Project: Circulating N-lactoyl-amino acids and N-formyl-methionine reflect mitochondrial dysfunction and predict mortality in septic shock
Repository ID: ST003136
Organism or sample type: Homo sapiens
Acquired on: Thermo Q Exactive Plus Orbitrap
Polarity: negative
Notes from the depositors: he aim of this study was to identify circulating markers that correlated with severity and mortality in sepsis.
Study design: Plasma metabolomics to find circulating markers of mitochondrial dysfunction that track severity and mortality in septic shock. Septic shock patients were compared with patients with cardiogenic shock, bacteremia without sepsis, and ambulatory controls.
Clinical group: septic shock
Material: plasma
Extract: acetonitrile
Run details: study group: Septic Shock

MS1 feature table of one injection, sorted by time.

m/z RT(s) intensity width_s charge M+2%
353.190 128 3.7e5 26 1 -
715.315 128 3.5e5 26 1 -
165.063 128 2.3e5 15 - -
80.915 128 2.3e5 7 - -
714.318 128 1.2e5 25 - -
452.063 128 1.2e5 11 - -
412.016 128 1.1e5 8 - -
214.018 128 1.1e5 16 - -
477.261 128 9.7e4 20 - -
139.040 128 9.0e4 18 - -
861.550 128 8.6e4 8 - -
459.170 128 7.7e4 8 - -
526.213 128 7.6e4 11 - -
418.061 128 6.3e4 8 - -
93.035 129 1.2e6 29 - -
147.066 129 1.1e6 7 1 -
353.184 129 1.1e6 27 1 -
178.844 129 7.0e5 12 - -
171.103 129 2.3e5 49 - -
520.227 129 2.2e5 15 - -
527.209 129 1.9e5 15 1 -
117.019 129 1.9e5 19 - -
353.084 129 1.7e5 7 - -
346.159 129 1.6e5 24 - -
317.099 129 1.2e5 12 - -
389.269 129 1.1e5 18 - -
474.999 129 9.5e4 11 - -
247.059 129 8.7e4 13 - -
579.350 129 8.7e4 21 - -
165.065 129 8.6e4 9 - -
265.075 129 8.5e4 7 - -
451.138 129 7.9e4 27 - -
224.763 129 7.3e4 11 - -
95.014 129 7.0e4 19 - -
556.352 129 7.0e4 21 - -
433.384 129 6.3e4 8 - -
187.042 129 5.7e4 31 - -
454.172 131 1.1e6 14 1 -
72.993 131 8.0e5 9 - -
85.004 131 7.3e5 8 - -
